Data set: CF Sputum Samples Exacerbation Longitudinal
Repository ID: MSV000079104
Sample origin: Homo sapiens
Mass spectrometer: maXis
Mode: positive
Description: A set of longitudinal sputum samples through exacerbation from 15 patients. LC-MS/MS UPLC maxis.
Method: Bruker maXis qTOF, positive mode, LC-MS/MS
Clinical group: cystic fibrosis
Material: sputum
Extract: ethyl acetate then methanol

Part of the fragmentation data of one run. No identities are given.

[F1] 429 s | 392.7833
peak 149.0203 / 100
peak 372.7724 / 95
peak 313.2055 / 90
peak 295.1970 / 82
peak 334.8930 / 76
peak 373.7798 / 76
peak 357.2071 / 65
peak 337.2180 / 64
peak 332.2257 / 63
peak 381.2828 / 63
peak 294.9061 / 62
peak 331.2155 / 62
peak 332.9256 / 62
peak 380.2758 / 61
peak 314.2171 / 60
peak 372.2778 / 59
peak 354.8864 / 57
peak 352.2406 / 56

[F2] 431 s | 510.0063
peak 327.2055 / 100
peak 177.1146 / 52
peak 382.1098 / 51
peak 420.9818 / 50
peak 458.7307 / 49
peak 104.1081 / 46
peak 249.9015 / 43
peak 221.1347 / 41
peak 283.1813 / 41
peak 429.8482 / 41
peak 133.0890 / 40
peak 283.0759 / 40
peak 508.3954 / 38
peak 362.8640 / 38
peak 341.3080 / 37
peak 440.8814 / 37
peak 470.0918 / 36
peak 495.2350 / 36

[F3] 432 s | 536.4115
peak 104.1080 / 100
peak 536.4116 / 80
peak 184.0755 / 75
peak 394.8579 / 38
peak 534.3978 / 32
peak 123.1235 / 31
peak 427.8329 / 29
peak 307.1537 / 26
peak 334.8967 / 26
peak 374.1377 / 25
peak 279.1917 / 25
peak 166.0921 / 24
peak 204.0381 / 24
peak 362.9019 / 22
peak 201.9144 / 22
peak 446.3517 / 21
peak 105.1109 / 21
peak 518.3943 / 21

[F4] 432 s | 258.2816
peak 236.9486 / 100
peak 218.9391 / 59
peak 252.9543 / 47
peak 216.9260 / 39
peak 221.9315 / 38
peak 133.9793 / 36
peak 200.9242 / 36
peak 124.9744 / 34
peak 237.9418 / 32
peak 210.9092 / 30
peak 222.7981 / 29
peak 214.9312 / 26
peak 198.9171 / 25
peak 235.9352 / 25
peak 254.9595 / 25
peak 160.9868 / 24
peak 234.9409 / 21
peak 146.0672 / 20

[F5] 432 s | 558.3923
peak 499.3218 / 100
peak 180.9347 / 64
peak 507.4984 / 55
peak 440.3718 / 52
peak 316.1513 / 48
peak 426.4755 / 42
peak 399.8367 / 41
peak 500.3209 / 40
peak 499.2379 / 39
peak 432.8573 / 39
peak 526.8414 / 39
peak 315.1436 / 36
peak 425.3255 / 36
peak 475.9742 / 34
peak 502.3154 / 34
peak 506.9605 / 34
peak 175.0352 / 33
peak 452.8800 / 33

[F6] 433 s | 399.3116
peak 399.3141 / 100
peak 317.1784 / 25
peak 312.8795 / 23
peak 331.2138 / 20
peak 357.8619 / 18
peak 204.9345 / 15
peak 318.8678 / 15
peak 322.8862 / 14
peak 217.1013 / 14
peak 353.1788 / 13
peak 125.0033 / 13
peak 313.2034 / 13
peak 294.8724 / 13
peak 193.0740 / 12
peak 302.8820 / 12
peak 327.8828 / 12
peak 246.2716 / 12
peak 204.0864 / 12

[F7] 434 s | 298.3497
peak 158.9279 / 100
peak 298.3513 / 64
peak 222.8902 / 51
peak 186.9282 / 46
peak 219.9229 / 44
peak 287.0577 / 42
peak 198.9643 / 41
peak 222.9382 / 40
peak 258.8940 / 40
peak 136.9307 / 39
peak 115.0733 / 38
peak 154.9389 / 38
peak 230.9331 / 38
peak 121.9911 / 38
peak 140.9156 / 38
peak 225.8923 / 36
peak 278.9124 / 36
peak 202.0388 / 35

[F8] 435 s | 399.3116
peak 399.3122 / 100
peak 331.2111 / 9
peak 295.1913 / 6
peak 312.8936 / 5
peak 261.9161 / 5
peak 122.9513 / 5
peak 201.0102 / 5
peak 236.9212 / 5
peak 123.1191 / 5
peak 355.8918 / 5
peak 196.9287 / 5
peak 341.2234 / 5
peak 340.8889 / 4
peak 314.0670 / 4
peak 318.8749 / 4
peak 136.9309 / 4
peak 217.1073 / 4
peak 371.3827 / 4

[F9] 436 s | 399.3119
peak 399.3121 / 100
peak 299.1873 / 4
peak 259.1599 / 4
peak 166.0665 / 4
peak 234.9092 / 4
peak 313.2090 / 4
peak 296.2067 / 4
peak 249.9361 / 3
peak 261.1597 / 3
peak 295.2002 / 3
peak 353.2124 / 3
peak 332.2142 / 3
peak 104.1094 / 3
peak 312.8944 / 3
peak 131.0879 / 3
peak 296.2821 / 3
peak 302.8993 / 3
peak 304.8900 / 3

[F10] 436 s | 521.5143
peak 498.5024 / 100
peak 184.0750 / 85
peak 395.9819 / 65
peak 452.0037 / 65
peak 466.8310 / 64
peak 388.8775 / 61
peak 346.3563 / 57
peak 508.0098 / 57
peak 465.9628 / 54
peak 406.8914 / 53
peak 392.7884 / 50
peak 479.6851 / 49
peak 463.2431 / 47
peak 411.8725 / 45
peak 518.3972 / 45
peak 409.7991 / 44
peak 430.8350 / 44
peak 457.9595 / 44

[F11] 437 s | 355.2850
peak 355.2859 / 100
peak 212.9169 / 57
peak 119.0915 / 49
peak 294.9037 / 48
peak 312.9222 / 47
peak 242.8728 / 40
peak 276.8986 / 39
peak 309.8909 / 35
peak 258.8748 / 34
peak 331.9241 / 32
peak 123.1170 / 31
peak 278.8792 / 31
peak 241.9123 / 31
peak 201.9087 / 30
peak 224.9122 / 30
peak 310.9077 / 30
peak 277.8864 / 29
peak 220.9335 / 29

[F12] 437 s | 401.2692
peak 399.3105 / 100
peak 331.2212 / 35
peak 283.2782 / 32
peak 330.3921 / 29
peak 134.9394 / 28
peak 342.2020 / 27
peak 295.2150 / 27
peak 157.0193 / 26
peak 289.9141 / 25
peak 180.9572 / 24
peak 399.4786 / 24
peak 162.9565 / 24
peak 337.3925 / 24
peak 313.2020 / 23
peak 320.1983 / 23
peak 399.2571 / 23
peak 376.3043 / 23
peak 104.1094 / 22

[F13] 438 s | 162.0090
peak 135.1029 / 100
peak 146.0865 / 84
peak 88.9514 / 81
peak 147.0889 / 51
peak 101.9500 / 39
peak 122.9513 / 38
peak 120.0796 / 37
peak 115.9653 / 36
peak 116.9339 / 36
peak 146.0696 / 36
peak 97.9556 / 35
peak 134.9427 / 35
peak 120.9404 / 34
peak 129.0565 / 34
peak 106.9606 / 32
peak 104.0505 / 31
peak 103.0541 / 30
peak 145.0734 / 30

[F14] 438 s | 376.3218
peak 312.9133 / 100
peak 258.8894 / 67
peak 294.9104 / 61
peak 276.8836 / 55
peak 340.8853 / 52
peak 274.8993 / 49
peak 280.1869 / 48
peak 115.0135 / 45
peak 332.9292 / 45
peak 159.1261 / 40
peak 251.8528 / 39
peak 330.9314 / 39
peak 218.9383 / 38
peak 292.9302 / 38
peak 310.9286 / 37
peak 154.9488 / 36
peak 308.9107 / 36
peak 163.0743 / 35

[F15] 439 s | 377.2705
peak 294.9051 / 100
peak 258.8797 / 79
peak 256.8833 / 69
peak 312.9106 / 62
peak 104.1059 / 57
peak 330.9263 / 53
peak 157.0442 / 52
peak 340.8743 / 51
peak 166.0665 / 49
peak 321.1713 / 45
peak 207.9685 / 42
peak 138.9733 / 40
peak 272.8796 / 39
peak 308.9142 / 38
peak 341.0507 / 37
peak 274.8948 / 35
peak 170.9179 / 34
peak 275.8564 / 34

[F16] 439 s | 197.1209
peak 174.9742 / 100
peak 138.9532 / 60
peak 156.9627 / 59
peak 184.9644 / 35
peak 180.9695 / 25
peak 116.9330 / 25
peak 122.9491 / 25
peak 140.9865 / 24
peak 157.9636 / 24
peak 158.9730 / 24
peak 125.1168 / 24
peak 162.9371 / 22
peak 140.9578 / 22
peak 175.9712 / 22
peak 149.9654 / 21
peak 194.9952 / 18
peak 134.9371 / 18
peak 164.0033 / 18

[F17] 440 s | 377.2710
peak 294.9070 / 100
peak 312.9123 / 85
peak 258.8845 / 64
peak 331.2187 / 61
peak 134.9995 / 56
peak 216.9550 / 48
peak 304.8900 / 48
peak 284.8735 / 45
peak 354.8962 / 44
peak 137.0258 / 44
peak 162.9498 / 42
peak 224.9093 / 42
peak 313.9224 / 41
peak 322.8784 / 40
peak 192.8916 / 39
peak 334.8457 / 39
peak 276.8888 / 39
peak 330.9395 / 38

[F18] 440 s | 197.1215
peak 174.9741 / 100
peak 156.9655 / 90
peak 158.9692 / 46
peak 176.9838 / 44
peak 192.9883 / 36
peak 194.9940 / 28
peak 140.9645 / 26
peak 138.9548 / 24
peak 194.9081 / 24
peak 142.9523 / 21
peak 143.9463 / 20
peak 169.0497 / 20
peak 175.9764 / 20
peak 116.9274 / 19
peak 136.9792 / 19
peak 157.9639 / 19
peak 162.9371 / 18
peak 177.0447 / 17

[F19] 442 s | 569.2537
peak 569.2529 / 100
peak 292.9072 / 19
peak 157.1041 / 16
peak 318.1609 / 15
peak 425.8182 / 14
peak 528.8304 / 14
peak 236.9084 / 13
peak 412.8142 / 13
peak 507.0770 / 13
peak 404.8466 / 11
peak 487.7784 / 11
peak 499.2024 / 11
peak 429.9431 / 11
peak 531.2130 / 10
peak 291.0606 / 10
peak 474.2303 / 10
peak 395.2614 / 9
peak 441.2827 / 9

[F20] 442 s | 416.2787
peak 339.2248 / 100
peak 416.2788 / 77
peak 322.2207 / 74
peak 343.1891 / 60
peak 392.7884 / 51
peak 350.2302 / 50
peak 291.1624 / 49
peak 325.8714 / 49
peak 341.1573 / 48
peak 261.1533 / 47
peak 382.7597 / 47
peak 162.9523 / 45
peak 190.0825 / 44
peak 372.2462 / 44
peak 258.0397 / 44
peak 373.7798 / 43
peak 390.9092 / 42
peak 330.9350 / 41

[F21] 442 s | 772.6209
peak 184.0748 / 100
peak 185.0738 / 12
peak 770.6101 / 11
peak 768.5915 / 9
peak 460.2665 / 8
peak 385.2919 / 8
peak 433.2384 / 8
peak 432.9029 / 7
peak 772.6223 / 7
peak 413.2712 / 7
peak 226.9524 / 7
peak 341.3153 / 7
peak 508.3640 / 7
peak 581.7824 / 7
peak 385.2672 / 6
peak 511.2039 / 6
peak 627.5263 / 6
peak 427.2609 / 6

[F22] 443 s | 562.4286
peak 104.1087 / 100
peak 184.0752 / 68
peak 562.4266 / 48
peak 472.3383 / 23
peak 164.1562 / 22
peak 107.9642 / 20
peak 105.1170 / 20
peak 452.8164 / 19
peak 288.9254 / 17
peak 451.4834 / 17
peak 276.9450 / 15
peak 391.1768 / 15
peak 324.2818 / 15
peak 285.1087 / 14
peak 533.2147 / 14
peak 240.1018 / 13
peak 244.8962 / 13
peak 414.9033 / 13

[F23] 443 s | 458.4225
peak 174.1507 / 100
peak 458.4271 / 44
peak 194.9368 / 41
peak 156.1391 / 39
peak 325.3153 / 28
peak 225.1063 / 27
peak 223.9689 / 26
peak 349.3592 / 26
peak 109.1055 / 25
peak 135.0018 / 25
peak 206.9051 / 24
peak 228.9837 / 24
peak 394.1820 / 24
peak 433.1845 / 24
peak 376.3777 / 23
peak 333.2198 / 23
peak 441.8347 / 22
peak 98.1006 / 22

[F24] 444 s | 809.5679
peak 184.0754 / 100
peak 339.3019 / 15
peak 364.2946 / 12
peak 178.1108 / 12
peak 606.5610 / 11
peak 720.7405 / 11
peak 648.7363 / 11
peak 208.0009 / 10
peak 670.7060 / 10
peak 134.9972 / 10
peak 750.5257 / 9
peak 294.9305 / 9
peak 524.3776 / 9
peak 604.8075 / 9
peak 667.6171 / 9
peak 722.7294 / 9
peak 749.5488 / 9
peak 750.5844 / 9

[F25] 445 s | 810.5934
peak 184.0747 / 100
peak 185.0786 / 26
peak 597.7947 / 16
peak 274.0974 / 15
peak 638.7133 / 15
peak 675.6993 / 15
peak 339.1458 / 14
peak 694.1736 / 14
peak 407.2368 / 14
peak 433.2052 / 14
peak 650.8163 / 13
peak 580.4056 / 13
peak 526.3939 / 12
peak 186.0731 / 12
peak 208.0003 / 11
peak 626.5247 / 11
peak 683.5110 / 11
peak 655.8116 / 10

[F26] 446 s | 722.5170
peak 184.0753 / 100
peak 720.6021 / 21
peak 722.5201 / 18
peak 185.0795 / 8
peak 608.8570 / 6
peak 134.0853 / 6
peak 554.9531 / 6
peak 541.2828 / 6
peak 719.2079 / 6
peak 563.7550 / 6
peak 359.2563 / 5
peak 311.2658 / 5
peak 392.8752 / 5
peak 425.2147 / 5
peak 352.1174 / 4
peak 582.7237 / 4
peak 135.0018 / 4
peak 487.3741 / 4

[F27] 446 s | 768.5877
peak 184.0750 / 100
peak 709.5177 / 30
peak 710.5200 / 26
peak 766.5301 / 26
peak 146.9886 / 24
peak 226.9584 / 22
peak 665.7233 / 21
peak 227.2673 / 20
peak 710.5130 / 20
peak 654.7265 / 19
peak 707.5143 / 18
peak 642.7939 / 18
peak 750.5626 / 18
peak 583.2330 / 17
peak 484.8116 / 17
peak 645.3091 / 17
peak 644.7127 / 17
peak 628.5218 / 16

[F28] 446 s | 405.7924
peak 295.1945 / 100
peak 339.2239 / 83
peak 104.1067 / 68
peak 184.0742 / 62
peak 403.3024 / 57
peak 313.2125 / 55
peak 312.3763 / 54
peak 364.8608 / 51
peak 162.9777 / 50
peak 353.0741 / 48
peak 357.8619 / 47
peak 357.8896 / 47
peak 317.2351 / 44
peak 331.2193 / 44
peak 364.7582 / 43
peak 177.1321 / 42
peak 249.0559 / 42
peak 273.1624 / 42

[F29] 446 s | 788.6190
peak 184.0738 / 100
peak 605.5524 / 18
peak 788.6244 / 15
peak 185.0812 / 14
peak 164.0134 / 13
peak 717.6556 / 11
peak 520.7698 / 11
peak 490.8513 / 11
peak 491.1203 / 11
peak 727.6548 / 10
peak 676.6826 / 10
peak 606.5509 / 9
peak 381.2194 / 9
peak 786.5906 / 9
peak 352.2854 / 8
peak 104.1094 / 8
peak 730.4491 / 8
peak 688.1201 / 8

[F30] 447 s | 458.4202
peak 174.1508 / 100
peak 175.1551 / 58
peak 399.0851 / 50
peak 325.3136 / 47
peak 97.1037 / 41
peak 135.0827 / 37
peak 372.7993 / 35
peak 369.8693 / 34
peak 418.8896 / 34
peak 317.0402 / 33
peak 359.8865 / 33
peak 185.0727 / 31
peak 417.1161 / 31
peak 318.8784 / 30
peak 417.0876 / 30
peak 111.0632 / 29
peak 256.2589 / 29
peak 264.8974 / 29

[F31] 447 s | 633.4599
peak 633.4595 / 100
peak 184.0723 / 6
peak 212.1075 / 6
peak 250.9345 / 6
peak 226.9524 / 5
peak 362.9095 / 5
peak 548.7678 / 5
peak 403.3184 / 5
peak 595.5001 / 5
peak 288.9119 / 5
peak 503.8018 / 5
peak 416.2909 / 5
peak 488.7591 / 5
peak 464.4304 / 5
peak 219.0237 / 5
peak 531.2955 / 5
peak 237.0370 / 4
peak 348.9316 / 4

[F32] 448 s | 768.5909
peak 184.0748 / 100
peak 768.5912 / 36
peak 709.5177 / 27
peak 368.4430 / 19
peak 710.5137 / 15
peak 766.5938 / 15
peak 142.1657 / 15
peak 612.8560 / 14
peak 203.1833 / 13
peak 563.5607 / 13
peak 553.3837 / 13
peak 628.5454 / 13
peak 413.2669 / 12
peak 563.5187 / 12
peak 564.8471 / 12
peak 164.0109 / 12
peak 491.3364 / 12
peak 597.4833 / 12

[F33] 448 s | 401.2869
peak 298.2640 / 100
peak 109.1108 / 91
peak 295.1951 / 84
peak 331.2573 / 62
peak 220.9719 / 60
peak 282.9185 / 60
peak 184.0792 / 58
peak 135.0064 / 56
peak 285.1716 / 56
peak 136.9303 / 54
peak 140.1441 / 52
peak 320.9003 / 52
peak 264.8974 / 51
peak 322.9112 / 51
peak 332.2179 / 51
peak 110.1046 / 50
peak 116.0146 / 50
peak 242.2839 / 50

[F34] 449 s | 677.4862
peak 677.4820 / 100
peak 245.2015 / 23
peak 184.0743 / 19
peak 134.9995 / 17
peak 551.3443 / 17
peak 496.8396 / 16
peak 655.8372 / 15
peak 667.2520 / 15
peak 674.8512 / 14
peak 298.0317 / 13
peak 480.8583 / 13
peak 428.8750 / 12
peak 540.7689 / 12
peak 531.6901 / 12
peak 484.2552 / 12
peak 360.8873 / 11
peak 369.6894 / 11
peak 503.9001 / 10

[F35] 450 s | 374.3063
peak 312.9135 / 100
peak 276.8915 / 84
peak 292.9060 / 81
peak 334.9295 / 74
peak 198.8913 / 66
peak 313.9048 / 57
peak 296.0320 / 54
peak 338.9003 / 53
peak 274.8973 / 51
peak 256.8891 / 50
peak 374.3030 / 47
peak 180.9588 / 45
peak 268.8802 / 45
peak 354.8864 / 45
peak 361.1411 / 43
peak 186.9184 / 40
peak 294.9005 / 40
peak 258.8812 / 38

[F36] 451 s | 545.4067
peak 545.4061 / 100
peak 113.0964 / 4
peak 349.1807 / 4
peak 452.0079 / 4
peak 496.8174 / 4
peak 263.0930 / 3
peak 339.2961 / 3
peak 316.8843 / 3
peak 411.8766 / 3
peak 497.1590 / 3
peak 407.7711 / 3
peak 524.7787 / 3
peak 295.1869 / 3
peak 296.8647 / 3
peak 99.9862 / 3
peak 197.0767 / 3
peak 161.0601 / 3
peak 543.3684 / 3

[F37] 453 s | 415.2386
peak 313.2074 / 100
peak 331.2157 / 85
peak 339.2199 / 64
peak 295.1984 / 42
peak 296.2045 / 41
peak 187.0735 / 34
peak 163.0158 / 31
peak 321.2188 / 27
peak 131.0044 / 25
peak 384.8184 / 25
peak 180.9588 / 21
peak 203.1067 / 21
peak 240.0370 / 21
peak 295.1629 / 21
peak 336.8553 / 21
peak 239.2360 / 20
peak 362.2160 / 20
peak 123.1169 / 19

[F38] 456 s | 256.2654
peak 252.9512 / 100
peak 216.9407 / 58
peak 192.9413 / 57
peak 228.2374 / 56
peak 227.0544 / 52
peak 218.9412 / 51
peak 231.9506 / 51
peak 158.9333 / 49
peak 176.9070 / 47
peak 144.0967 / 46
peak 137.0234 / 45
peak 253.9448 / 45
peak 195.9134 / 43
peak 186.1898 / 38
peak 232.9307 / 37
peak 140.9132 / 36
peak 96.9273 / 35
peak 234.9406 / 35

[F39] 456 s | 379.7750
peak 331.2138 / 100
peak 329.1991 / 88
peak 297.8565 / 76
peak 359.8790 / 61
peak 296.8716 / 54
peak 308.9005 / 53
peak 342.2168 / 53
peak 374.8425 / 53
peak 170.9543 / 52
peak 332.9260 / 51
peak 288.8849 / 50
peak 222.1421 / 48
peak 312.1864 / 48
peak 210.9497 / 46
peak 297.8840 / 46
peak 310.9253 / 46
peak 324.8949 / 46
peak 360.2679 / 46

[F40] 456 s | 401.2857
peak 298.2602 / 100
peak 240.2677 / 91
peak 295.1986 / 76
peak 125.0033 / 64
peak 162.9483 / 59
peak 299.2800 / 55
peak 331.2193 / 52
peak 294.8621 / 47
peak 116.0189 / 46
peak 300.2726 / 45
peak 286.1076 / 44
peak 163.0235 / 42
peak 332.2469 / 39
peak 190.9725 / 38
peak 321.2094 / 38
peak 219.0885 / 37
peak 105.0150 / 36
peak 121.0389 / 36

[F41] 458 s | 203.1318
peak 131.0036 / 100
peak 98.9762 / 69
peak 149.0137 / 58
peak 112.9924 / 44
peak 100.9889 / 43
peak 142.0187 / 33
peak 109.1024 / 31
peak 120.0862 / 29
peak 93.0712 / 26
peak 155.9786 / 25
peak 148.1116 / 24
peak 97.9893 / 24
peak 101.9520 / 23
peak 119.9553 / 23
peak 178.9831 / 23
peak 167.0208 / 22
peak 102.9491 / 22
peak 135.9980 / 22

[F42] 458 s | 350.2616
peak 112.0286 / 100
peak 223.0507 / 100
peak 313.2070 / 93
peak 231.1451 / 89
peak 331.2176 / 79
peak 295.1969 / 56
peak 131.0036 / 42
peak 313.2755 / 31
peak 149.0136 / 30
peak 314.2119 / 22
peak 332.2193 / 18
peak 109.1033 / 15
peak 239.2392 / 13
peak 224.0549 / 13
peak 137.1324 / 12
peak 240.1547 / 10
peak 240.2464 / 9
peak 221.2264 / 9

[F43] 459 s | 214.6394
peak 131.0027 / 100
peak 112.9916 / 24
peak 165.9768 / 18
peak 172.9639 / 18
peak 100.9917 / 16
peak 133.9771 / 15
peak 159.1211 / 15
peak 84.9579 / 15
peak 149.0119 / 15
peak 210.9959 / 15
peak 201.1374 / 14
peak 144.0490 / 13
peak 185.1079 / 13
peak 167.0194 / 11
peak 169.0756 / 10
peak 132.9539 / 9

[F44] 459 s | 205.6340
peak 149.0121 / 100
peak 131.0020 / 84
peak 112.9912 / 70
peak 98.9748 / 25
peak 95.0851 / 24
peak 102.9653 / 19
peak 103.0258 / 16
peak 135.1198 / 14
peak 160.9212 / 14
peak 113.0117 / 14
peak 167.0298 / 13
peak 163.0540 / 13
peak 108.0903 / 13
peak 99.0075 / 13
peak 132.0078 / 13
peak 100.9926 / 12
peak 190.1044 / 12
peak 129.9692 / 12

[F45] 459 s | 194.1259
peak 112.9902 / 100
peak 153.0052 / 98
peak 98.9738 / 80
peak 131.9507 / 59
peak 161.9579 / 56
peak 149.0577 / 54
peak 100.9933 / 52
peak 116.9834 / 52
peak 119.0590 / 52
peak 124.9922 / 45
peak 130.9993 / 44
peak 150.9859 / 42
peak 149.0115 / 40
peak 119.0047 / 39
peak 95.0477 / 36
peak 95.0845 / 33
peak 154.0063 / 31
peak 123.8622 / 27

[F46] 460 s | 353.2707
peak 149.0115 / 100
peak 314.2121 / 56
peak 112.0287 / 52
peak 295.1931 / 47
peak 313.2077 / 46
peak 315.2163 / 43
peak 331.2227 / 34
peak 332.2260 / 31
peak 335.2136 / 27
peak 313.3021 / 26
peak 101.0457 / 25
peak 107.0871 / 24
peak 104.9845 / 22
peak 113.0308 / 21
peak 134.9958 / 21
peak 293.1934 / 21
peak 93.0693 / 20
peak 103.0258 / 20

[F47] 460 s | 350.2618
peak 231.1456 / 100
peak 112.0287 / 91
peak 223.0514 / 78
peak 313.2067 / 73
peak 331.2171 / 63
peak 295.1961 / 52
peak 131.0032 / 45
peak 314.2133 / 39
peak 149.0106 / 30
peak 332.2201 / 28
peak 240.1461 / 28
peak 95.0878 / 19
peak 239.2322 / 13
peak 132.0090 / 13
peak 202.1689 / 12
peak 176.0768 / 12
peak 203.1280 / 11
peak 314.2822 / 11

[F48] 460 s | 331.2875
peak 109.1022 / 100
peak 95.0876 / 85
peak 131.0873 / 66
peak 163.1455 / 60
peak 135.1105 / 45
peak 141.9594 / 44
peak 241.1978 / 40
peak 143.0880 / 37
peak 167.0891 / 36
peak 161.1308 / 35
peak 209.1325 / 35
peak 258.2571 / 34
peak 175.1458 / 33
peak 303.1904 / 33
peak 129.0712 / 33
peak 187.1524 / 33
peak 191.1046 / 32
peak 239.2452 / 32

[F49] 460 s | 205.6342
peak 131.0014 / 100
peak 112.9912 / 54
peak 167.0209 / 18
peak 135.0365 / 17
peak 149.0139 / 17
peak 98.9746 / 17
peak 179.0390 / 16
peak 173.0293 / 16
peak 188.0220 / 16
peak 127.0409 / 15
peak 191.9446 / 15
peak 141.0101 / 15
peak 116.9855 / 13
peak 95.0826 / 13
peak 125.9853 / 13
peak 154.0162 / 13
peak 132.0078 / 12
peak 133.0090 / 11

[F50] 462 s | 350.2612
peak 223.0469 / 100
peak 331.2149 / 95
peak 131.0053 / 87
peak 249.1910 / 80
peak 302.8647 / 75
peak 264.2791 / 64
peak 95.0856 / 62
peak 112.0269 / 60
peak 286.0740 / 59
peak 311.2026 / 59
peak 105.0701 / 56
peak 168.0575 / 56
peak 225.0943 / 56
peak 114.0891 / 54
peak 143.9940 / 54
peak 204.9459 / 54
peak 302.1067 / 54
peak 134.9394 / 53

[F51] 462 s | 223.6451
peak 131.0008 / 100
peak 140.9568 / 54
peak 176.9787 / 52
peak 101.9504 / 50
peak 149.0130 / 46
peak 158.9710 / 46
peak 95.0859 / 45
peak 200.9483 / 37
peak 100.9917 / 35
peak 194.9952 / 35
peak 115.9653 / 32
peak 184.9671 / 32
peak 120.9229 / 32
peak 122.0592 / 31
peak 192.0384 / 30
peak 196.9566 / 30
peak 182.1387 / 30
peak 199.9959 / 30

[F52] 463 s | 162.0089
peak 135.1031 / 100
peak 134.0975 / 84
peak 142.9856 / 63
peak 105.0558 / 59
peak 146.0838 / 57
peak 132.9700 / 56
peak 145.0851 / 53
peak 147.1009 / 51
peak 117.9281 / 47
peak 131.0651 / 39
peak 134.9509 / 36
peak 116.9339 / 35
peak 153.9323 / 35
peak 104.0465 / 29
peak 146.9055 / 27
peak 135.1290 / 23

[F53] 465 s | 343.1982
peak 343.1959 / 100
peak 211.0670 / 28
peak 241.0803 / 25
peak 105.0722 / 22
peak 161.0323 / 22
peak 193.0546 / 21
peak 93.0712 / 21
peak 165.0218 / 16
peak 107.0830 / 15
peak 245.0893 / 15
peak 231.2026 / 15
peak 166.0229 / 14
peak 110.9773 / 13
peak 133.1008 / 13
peak 217.0723 / 13
peak 223.0697 / 13
peak 160.9212 / 13
peak 341.3521 / 13

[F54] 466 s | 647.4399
peak 343.1967 / 100
peak 361.2071 / 35
peak 344.1998 / 33
peak 515.1398 / 17
peak 345.1966 / 13
peak 353.2648 / 9
peak 379.2790 / 9
peak 633.7987 / 9
peak 469.3240 / 9
peak 494.1638 / 8
peak 327.2171 / 8
peak 605.2432 / 8
peak 629.0878 / 8
peak 325.2107 / 8
peak 182.0178 / 8
peak 348.2033 / 8
peak 224.9660 / 8
peak 313.1647 / 8

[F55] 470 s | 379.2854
peak 337.2079 / 100
peak 319.1972 / 69
peak 294.8999 / 67
peak 312.9088 / 40
peak 338.2134 / 40
peak 355.2079 / 28
peak 241.0711 / 27
peak 281.1739 / 26
peak 258.8676 / 25
peak 303.2042 / 25
peak 316.9032 / 24
peak 323.1538 / 24
peak 349.2291 / 24
peak 279.1552 / 24
peak 314.9034 / 23
peak 271.0548 / 22
peak 121.0959 / 22
peak 180.9595 / 22

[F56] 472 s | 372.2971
peak 268.2997 / 100
peak 109.1004 / 50
peak 309.2606 / 49
peak 372.2996 / 47
peak 123.1213 / 39
peak 199.9706 / 39
peak 115.0605 / 38
peak 276.8853 / 37
peak 270.9597 / 35
peak 110.9772 / 34
peak 143.0856 / 34
peak 326.2911 / 34
peak 149.0990 / 33
peak 284.2894 / 33
peak 336.8699 / 30
peak 270.3050 / 30
peak 292.2935 / 30
peak 330.9024 / 30

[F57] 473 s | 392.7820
peak 313.2057 / 100
peak 321.2069 / 96
peak 345.2111 / 86
peak 339.2227 / 85
peak 372.2747 / 81
peak 255.0878 / 75
peak 331.2149 / 70
peak 280.0870 / 67
peak 141.1638 / 64
peak 113.1345 / 63
peak 389.2321 / 61
peak 351.7440 / 60
peak 340.2326 / 59
peak 149.0334 / 55
peak 356.2711 / 55
peak 337.2134 / 51
peak 341.2308 / 50
peak 357.2449 / 50

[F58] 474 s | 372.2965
peak 326.2899 / 100
peak 268.3016 / 92
peak 269.3055 / 49
peak 309.2625 / 29
peak 355.2739 / 21
peak 304.8977 / 21
peak 327.2865 / 19
peak 144.0872 / 18
peak 328.2886 / 17
peak 200.1479 / 17
peak 116.0545 / 16
peak 93.0674 / 15
peak 193.1293 / 14
peak 270.3082 / 14
peak 95.0862 / 14
peak 251.0859 / 14
peak 284.2457 / 14
peak 289.0337 / 14

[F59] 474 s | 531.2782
peak 119.0859 / 100
peak 133.0658 / 33
peak 120.0920 / 25
peak 263.1294 / 21
peak 135.0815 / 16
peak 107.0874 / 16
peak 111.0464 / 11
peak 173.0948 / 11
peak 145.1426 / 11
peak 360.2453 / 10
peak 312.9288 / 9
peak 337.2024 / 9
peak 119.1198 / 9
peak 389.8593 / 9
peak 103.0571 / 9
peak 199.1047 / 9
peak 302.9167 / 9
peak 91.0604 / 8

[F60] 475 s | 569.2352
peak 569.2343 / 100
peak 301.8888 / 7
peak 313.2105 / 7
peak 338.9186 / 6
peak 214.1063 / 6
peak 402.2879 / 6
peak 550.3260 / 6
peak 184.0777 / 5
peak 213.1028 / 5
peak 366.8860 / 5
peak 420.8145 / 5
peak 462.8362 / 5
peak 226.9554 / 5
peak 331.2138 / 5
peak 363.8693 / 5
peak 406.8593 / 5
peak 325.2071 / 5
peak 525.3487 / 5
